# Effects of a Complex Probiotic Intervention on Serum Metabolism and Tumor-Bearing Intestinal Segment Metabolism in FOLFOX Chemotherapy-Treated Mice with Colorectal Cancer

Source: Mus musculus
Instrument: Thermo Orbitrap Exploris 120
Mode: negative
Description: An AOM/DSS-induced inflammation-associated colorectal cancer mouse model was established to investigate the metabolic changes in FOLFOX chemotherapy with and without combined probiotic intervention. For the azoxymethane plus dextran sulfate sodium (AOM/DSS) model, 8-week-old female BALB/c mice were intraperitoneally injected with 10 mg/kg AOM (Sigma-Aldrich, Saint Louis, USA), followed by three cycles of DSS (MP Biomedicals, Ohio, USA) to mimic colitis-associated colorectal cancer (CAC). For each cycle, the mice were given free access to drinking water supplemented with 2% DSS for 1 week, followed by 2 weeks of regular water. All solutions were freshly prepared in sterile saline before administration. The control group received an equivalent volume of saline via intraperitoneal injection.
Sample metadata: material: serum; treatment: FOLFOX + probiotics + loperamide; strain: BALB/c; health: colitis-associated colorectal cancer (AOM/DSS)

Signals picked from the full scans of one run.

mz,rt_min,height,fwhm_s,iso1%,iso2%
201.113,3.24,1.3e5,3,-,-
246.980,3.28,1.2e6,2,-,-
101.024,3.29,5.6e5,14,-,-
116.071,3.29,5.0e5,15,-,-
73.029,3.29,4.1e5,3,-,-
127.001,3.30,1.7e6,8,-,-
455.012,3.30,1.3e6,7,-,-
968.465,3.30,1.3e6,7,-,-
171.027,3.30,1.1e6,9,-,-
533.990,3.30,1.1e6,8,-,-
291.006,3.30,1.1e6,7,-,-
649.007,3.30,9.8e5,6,-,-
485.001,3.30,9.1e5,7,-,-
140.972,3.30,8.3e5,8,-,-
511.024,3.30,7.9e5,8,-,-
402.998,3.30,7.5e5,7,-,-
417.035,3.30,6.7e5,7,-,-
429.022,3.30,5.6e5,9,-,-
472.002,3.30,5.4e5,2,-,-
483.043,3.30,5.0e5,5,-,-
701.020,3.31,1.4e6,5,-,-
874.984,3.31,1.2e6,5,-,-
619.017,3.31,1.2e6,6,-,-
567.004,3.31,8.0e5,7,-,-
109.445,3.31,7.7e5,4,-,-
96.757,3.31,5.8e5,5,-,-
867.015,3.31,4.7e5,3,-,-
1079.489,3.32,1.9e6,5,71,-
97.672,3.32,1.8e6,4,-,-
373.009,3.32,1.6e6,7,-,-
1161.492,3.32,1.6e6,5,-,-
756.538,3.32,1.6e6,4,-,-
537.014,3.32,1.5e6,6,-,-
79.560,3.32,1.3e6,5,-,-
91.222,3.32,1.2e6,5,-,-
1168.358,3.32,1.2e6,3,-,-
106.783,3.32,9.7e5,3,-,-
990.018,3.32,8.3e5,3,-,-
115.894,3.32,6.1e5,3,-,-
731.010,3.32,6.1e5,5,-,-
1125.387,3.32,6.1e5,4,-,-
82.003,3.32,6.0e5,7,-,-
94.447,3.32,5.9e5,3,-,-
499.038,3.32,5.4e5,5,-,-
88.671,3.32,5.3e5,3,-,-
118.557,3.32,5.1e5,3,-,-
89.891,3.32,5.1e5,3,-,-
783.023,3.32,4.8e5,5,-,-
95.778,3.32,4.2e5,3,-,-
80.780,3.32,4.2e5,3,-,-
581.040,3.32,4.2e5,3,-,-
1176.682,3.32,4.0e5,3,-,-
715.536,3.32,3.9e5,4,-,-
82.222,3.32,3.5e5,3,-,-
97.783,3.32,3.1e5,3,-,-
70.449,3.33,1.6e6,5,-,-
1160.708,3.33,1.1e6,3,-,-
1141.360,3.33,8.5e5,3,-,-
826.012,3.33,6.0e5,3,-,-
99.003,3.33,5.7e5,3,-,-
85.335,3.33,5.5e5,3,-,-
1097.714,3.33,5.3e5,3,-,-
112.670,3.33,5.1e5,3,-,-
108.114,3.33,4.7e5,3,-,-
117.257,3.33,4.7e5,5,-,-
137.759,3.33,4.7e5,4,-,-
104.890,3.33,4.0e5,3,-,-
335.032,3.33,4.0e5,7,-,-
70.560,3.33,3.5e5,3,-,-
76.256,3.33,3.4e5,5,-,-
724.984,3.33,3.1e5,7,-,-
956.485,3.35,2.0e6,5,-,-
997.486,3.35,1.9e6,5,29,-
82.111,3.35,1.4e6,5,-,-
534.492,3.35,5.3e5,7,-,-
306.037,3.35,5.2e5,5,-,-
77.555,3.35,4.6e5,5,-,-
87.998,3.35,3.7e5,4,-,-
554.009,3.35,3.6e5,5,-,-
116.972,3.35,3.0e5,7,-,-
337.235,3.35,2.8e5,11,-,-
1131.970,3.36,1.8e6,5,76,-
72.999,3.36,1.5e6,7,-,-
575.493,3.36,1.4e6,6,-,-
673.025,3.36,1.4e6,7,-,-
1009.469,3.36,1.3e6,6,113,-
1091.470,3.36,1.0e6,5,110,-
1184.953,3.36,8.0e5,3,-,-
1173.475,3.36,6.9e5,5,126,-
553.009,3.36,4.3e5,7,-,-
155.032,3.36,3.9e5,8,-,-
860.991,3.37,2.0e6,7,-,-
1020.945,3.37,1.9e6,3,-,-
635.988,3.37,1.8e6,4,-,-
845.462,3.37,1.7e6,3,68,-
938.943,3.37,1.5e6,5,-,-
804.460,3.37,1.5e6,3,-,-
1061.947,3.37,1.4e6,3,-,-
676.990,3.37,1.4e6,3,-,-
886.463,3.37,1.3e6,6,67,-
770.974,3.37,1.3e6,4,-,-
1114.928,3.37,1.3e6,3,-,-
927.465,3.37,1.3e6,6,109,-
1102.949,3.37,1.2e6,5,-,-
991.925,3.37,1.1e6,3,-,-
1143.950,3.37,1.1e6,6,-,-
1073.928,3.37,1.0e6,2,-,-
942.994,3.37,8.1e5,4,-,-
1103.450,3.37,7.1e5,3,-,-
1155.932,3.37,6.2e5,3,-,-
689.473,3.37,6.1e5,4,-,-
595.490,3.37,5.7e5,7,-,-
648.472,3.37,5.7e5,3,-,-
636.491,3.37,5.5e5,7,-,-
939.448,3.37,5.5e5,3,-,-
811.977,3.37,5.5e5,3,-,-
717.993,3.37,5.0e5,3,-,-
284.267,3.37,3.8e5,29,-,-
688.970,3.38,2.0e6,3,-,-
647.969,3.38,1.9e6,3,-,-
950.924,3.38,1.5e6,3,-,-
856.941,3.38,1.4e6,3,32,-
1032.927,3.38,1.4e6,3,-,-
979.945,3.38,1.3e6,3,39,-
729.972,3.38,1.3e6,3,54,-
628.475,3.38,1.3e6,4,52,-
815.940,3.38,1.1e6,4,-,-
966.955,3.38,1.0e6,4,-,-
553.985,3.38,9.6e5,4,-,-
884.952,3.38,9.6e5,5,-,-
763.460,3.38,9.2e5,3,96,-
741.952,3.38,8.3e5,4,-,-
909.922,3.38,8.2e5,3,-,-
389.999,3.38,7.6e5,7,-,-
774.938,3.38,7.6e5,5,54,-
722.458,3.38,7.4e5,4,-,-
587.474,3.38,7.2e5,3,-,-
857.443,3.38,5.9e5,3,76,-
1196.936,3.38,5.4e5,6,-,-
816.442,3.38,5.4e5,3,-,-
1085.910,3.38,5.1e5,3,-,-
823.955,3.38,4.8e5,3,-,-
73.029,3.38,3.4e5,7,-,-
876.938,3.38,3.3e5,3,-,-
671.507,3.38,3.3e5,3,-,-
252.045,3.39,2.0e6,3,-,-
532.981,3.39,2.0e6,7,-,-
283.102,3.39,1.4e6,2,-,-
606.968,3.39,1.2e6,4,-,-
639.953,3.39,1.2e6,5,-,-
545.971,3.39,1.0e6,5,-,-
604.018,3.39,9.9e5,3,-,-
868.921,3.39,8.2e5,5,-,-
538.046,3.39,6.9e5,3,-,-
522.015,3.39,6.9e5,3,-,-
802.950,3.39,6.8e5,5,-,-
374.041,3.39,6.5e5,3,-,-
733.937,3.39,6.3e5,3,-,-
565.967,3.39,6.2e5,5,-,-
141.031,3.39,6.0e5,8,-,-
456.044,3.39,5.8e5,3,-,-
700.951,3.39,5.6e5,4,-,-
835.937,3.39,5.5e5,3,-,-
681.457,3.39,5.3e5,3,66,-
119.016,3.39,5.0e5,3,-,-
620.050,3.39,3.7e5,3,-,-
794.935,3.39,3.4e5,4,-,-
128.032,3.39,2.7e5,3,-,-
726.013,3.39,2.5e5,3,-,-
540.076,3.40,1.9e6,3,-,-
294.067,3.40,1.5e6,3,-,-
622.078,3.40,1.1e6,2,-,-
728.042,3.40,8.8e5,3,-,-
753.933,3.40,3.8e5,3,-,-
720.948,3.40,3.6e5,6,-,-
112.051,3.40,1.8e5,7,-,-
644.010,3.40,1.8e5,3,-,-
130.062,3.41,1.8e6,3,-,-
646.039,3.41,1.2e6,3,-,-
480.055,3.41,1.0e6,3,-,-
598.953,3.41,9.9e5,6,-,-
316.049,3.41,8.2e5,3,-,-
234.046,3.41,8.0e5,3,-,-
564.037,3.41,7.1e5,3,-,-
562.058,3.41,6.7e5,3,-,-
827.921,3.41,3.5e5,4,-,-
155.001,3.41,3.1e5,4,-,-
880.903,3.41,2.6e5,3,-,-
745.917,3.41,2.5e5,5,-,-
712.931,3.41,2.4e5,5,-,-
545.014,3.41,1.4e5,3,-,-
122.022,3.41,1.3e5,5,-,-
172.957,3.42,1.4e6,3,-,-
450.978,3.42,1.3e6,7,11,-
786.919,3.42,5.1e5,5,-,-
618.949,3.42,4.1e5,5,-,-
557.951,3.42,3.9e5,5,-,-
704.916,3.42,3.9e5,7,-,-
692.935,3.42,3.8e5,4,-,-
659.950,3.42,3.5e5,4,-,-
130.050,3.42,2.9e5,3,-,-
182.031,3.42,2.7e5,5,-,-
651.935,3.42,2.7e5,5,-,-
87.008,3.42,2.5e5,3,-,-
577.946,3.42,2.3e5,5,-,-
130.087,3.42,2.3e5,10,-,-
103.040,3.42,2.2e5,9,-,-
839.902,3.42,2.1e5,3,-,-
892.884,3.42,1.5e5,3,-,-
129.019,3.42,1.3e5,3,-,-
990.918,3.42,1.3e5,2,-,-
558.453,3.42,1.2e5,3,-,-
851.881,3.42,1.1e5,3,-,-
660.452,3.42,9.2e4,3,-,-
638.945,3.43,3.1e5,7,-,-
610.933,3.43,2.4e5,5,-,-
671.931,3.43,2.1e5,3,-,-
94.980,3.43,2.1e5,3,-,-
299.005,3.43,1.9e5,7,-,-
810.881,3.43,1.7e5,5,-,-
191.019,3.43,1.6e5,3,-,-
798.900,3.43,1.5e5,3,-,-
536.946,3.43,1.4e5,3,-,-
724.913,3.43,1.2e5,5,-,-
163.024,3.43,1.1e5,2,-,-
945.866,3.43,1.1e5,3,-,-
777.898,3.43,8.0e4,7,-,-
98.024,3.43,5.7e4,5,-,-
368.975,3.45,9.8e5,7,6,-
286.973,3.45,5.5e5,6,-,-
516.950,3.45,5.2e5,6,-,-
434.947,3.45,3.5e5,5,-,-
429.036,3.45,2.7e5,3,-,-
101.980,3.45,2.5e5,5,-,-
622.914,3.45,2.5e5,7,-,-
352.944,3.45,2.4e5,7,-,-
201.025,3.45,1.8e5,16,-,-
663.915,3.45,1.8e5,5,-,-
112.985,3.45,1.6e5,5,-,-
556.942,3.45,1.6e5,5,-,-
728.877,3.45,1.5e5,6,-,-
769.879,3.45,1.1e5,6,-,-
744.910,3.45,1.0e5,5,-,-
508.965,3.45,9.1e4,4,-,-
662.906,3.45,8.5e4,5,-,-
746.420,3.45,7.2e4,4,-,-
842.860,3.45,5.4e4,5,-,-
262.954,3.45,5.3e4,10,-,-
105.019,3.45,5.2e4,3,-,-
220.118,3.46,1.2e6,3,10,-
146.082,3.46,5.1e5,3,-,-
204.970,3.46,3.5e5,7,-,-
347.032,3.46,2.3e5,3,-,-
183.027,3.46,2.1e5,3,-,-
302.121,3.46,1.9e5,3,-,-
630.929,3.46,1.5e5,6,-,-
540.911,3.46,1.4e5,5,-,-
270.941,3.46,1.3e5,6,-,-
392.936,3.46,1.2e5,4,-,-
601.908,3.46,9.3e4,4,-,-
646.875,3.46,9.0e4,4,-,-
581.912,3.46,8.8e4,6,-,-
634.894,3.46,7.9e4,6,-,-
125.899,3.46,7.6e4,8,-,-
100.985,3.46,7.5e4,6,-,-
344.957,3.46,7.3e4,7,-,-
687.876,3.46,6.6e4,5,-,-
863.861,3.46,6.1e4,6,-,-
580.903,3.46,6.0e4,4,-,-
593.893,3.46,5.2e4,5,-,-
132.867,3.46,4.8e4,6,-,-
686.867,3.46,4.1e4,3,-,-
707.873,3.46,4.0e4,5,-,-
148.043,3.46,3.8e4,3,-,-
699.857,3.46,3.6e4,3,-,-
217.002,3.47,6.8e5,16,-,-
474.939,3.47,1.1e5,6,-,-
834.841,3.47,9.4e4,5,-,-
310.934,3.47,7.2e4,5,-,-
822.862,3.47,7.0e4,5,-,-
695.892,3.47,6.9e4,5,-,-
684.412,3.47,6.0e4,4,-,-
666.873,3.47,4.6e4,3,-,-
1034.791,3.47,4.3e4,3,-,-
960.801,3.47,4.2e4,5,-,-
793.841,3.47,4.1e4,4,-,-
895.842,3.47,4.1e4,4,-,-
752.839,3.47,3.7e4,6,-,-
115.040,3.47,3.5e4,6,-,-
228.931,3.47,3.0e4,4,-,-
277.216,3.48,8.7e4,12,-,-
194.905,3.48,8.5e4,18,-,-
458.908,3.48,5.9e4,4,-,-
654.890,3.48,5.7e4,8,-,-
149.046,3.48,3.8e4,8,-,-
235.973,3.48,3.7e4,8,-,-
171.065,3.48,3.4e4,5,-,-
118.051,3.49,4.7e5,10,-,-
337.093,3.49,1.5e5,3,-,-
131.034,3.49,1.2e5,6,-,-
200.053,3.49,1.1e5,12,-,-
182.988,3.49,9.6e4,7,-,-
781.860,3.49,7.2e4,6,-,-
158.042,3.49,5.1e4,4,-,-
164.977,3.49,4.9e4,7,-,-
854.838,3.49,4.7e4,4,-,-
421.064,3.50,6.2e4,3,-,-
146.958,3.50,4.2e4,4,-,-
293.113,3.50,3.3e4,4,-,-
286.059,3.51,1.5e6,3,-,-
239.076,3.51,1.1e6,3,8,-
179.055,3.51,7.0e5,3,-,-
242.051,3.51,4.4e5,3,-,-
368.062,3.51,3.3e5,3,-,-
173.092,3.51,1.7e5,4,-,-
173.081,3.53,1.7e5,3,-,-
159.029,3.53,4.3e4,5,-,-
258.070,3.53,3.2e4,5,-,-
321.146,3.53,2.8e4,10,-,-
121.029,3.54,4.0e5,4,8,-
341.108,3.54,3.8e5,3,-,-
249.996,3.54,3.5e5,4,-,-
404.103,3.54,1.7e5,3,-,-
401.129,3.54,1.0e5,3,-,-
259.129,3.54,5.5e4,7,-,-
290.019,3.55,1.4e6,3,-,-
312.001,3.55,7.0e5,3,-,-
193.036,3.55,8.3e4,2,-,-
292.015,3.55,5.8e4,2,-,-
393.083,3.56,3.4e4,3,-,-
614.929,3.58,3.1e4,10,-,-
217.119,3.59,1.5e5,2,-,-
162.939,3.59,3.2e4,12,-,-
654.920,3.59,2.7e4,10,-,-
225.064,3.60,1.7e5,3,-,-
299.100,3.60,1.5e5,3,-,-
224.023,3.60,1.4e5,3,-,-
147.962,3.60,4.3e4,17,-,-
970.478,3.60,4.2e4,3,82,-
466.953,3.62,4.0e4,15,-,-
173.009,3.62,3.7e4,3,-,-
159.066,3.63,7.2e4,3,-,-
108.093,3.63,4.8e4,2,-,-
175.024,3.63,3.9e4,5,-,-
657.320,3.64,1.5e5,3,-,-
254.052,3.64,3.7e4,3,-,-
118.051,3.66,4.1e5,6,-,-
145.014,3.66,3.3e5,11,7,-
150.031,3.66,9.0e4,4,-,-
148.970,3.66,7.4e4,18,-,-
187.024,3.66,5.6e4,3,-,-
555.076,3.66,4.8e4,6,-,-
453.045,3.66,2.8e4,5,-,-
203.028,3.67,3.4e5,17,6,-
265.119,3.67,7.9e4,2,-,-
187.060,3.67,4.3e4,3,-,-
345.068,3.67,4.1e4,4,-,-
637.079,3.67,2.9e4,5,-,-
445.130,3.67,2.8e4,5,-,-
115.003,3.68,9.1e5,2,-,-
495.055,3.68,7.5e4,6,21,-
661.040,3.68,6.6e4,5,27,-
577.058,3.68,5.8e4,6,-,-
415.146,3.68,5.3e4,3,-,-
683.022,3.68,4.5e4,5,-,-
743.042,3.68,3.6e4,5,35,-
413.052,3.70,9.0e4,6,15,-
473.073,3.70,8.5e4,6,-,-
579.037,3.70,5.9e4,6,-,-
214.048,3.70,2.8e4,3,-,-
747.087,3.70,2.8e4,5,-,-
511.029,3.70,2.7e4,5,-,-
249.046,3.71,8.1e4,6,-,-
391.070,3.71,7.7e4,6,-,-
331.049,3.71,6.2e4,6,-,-
313.930,3.71,4.4e4,14,-,-
601.019,3.71,3.9e4,5,-,-
477.118,3.71,3.5e4,5,-,-
581.103,3.71,2.9e4,5,-,-
309.067,3.72,4.8e4,5,-,-
395.115,3.72,2.7e4,4,-,-
367.104,3.73,2.4e5,3,-,-
215.032,3.73,2.3e5,3,-,-
227.064,3.73,2.3e5,10,-,-
399.004,3.73,1.5e5,4,-,-
74.024,3.73,1.4e5,2,-,-
566.169,3.73,7.4e4,3,-,-
481.007,3.73,7.0e4,4,-,-
487.176,3.73,6.5e4,5,-,-
356.993,3.73,6.3e4,4,-,-
586.085,3.73,6.3e4,4,-,-
217.029,3.73,5.8e4,3,-,-
504.083,3.73,5.2e4,4,-,-
245.113,3.73,4.7e4,6,-,-
588.150,3.73,4.4e4,4,-,-
142.998,3.73,4.0e4,4,-,-
232.043,3.73,3.6e4,7,-,-
284.098,3.74,2.0e6,3,11,15
298.113,3.74,1.8e6,3,12,3
161.045,3.74,1.1e6,6,-,-
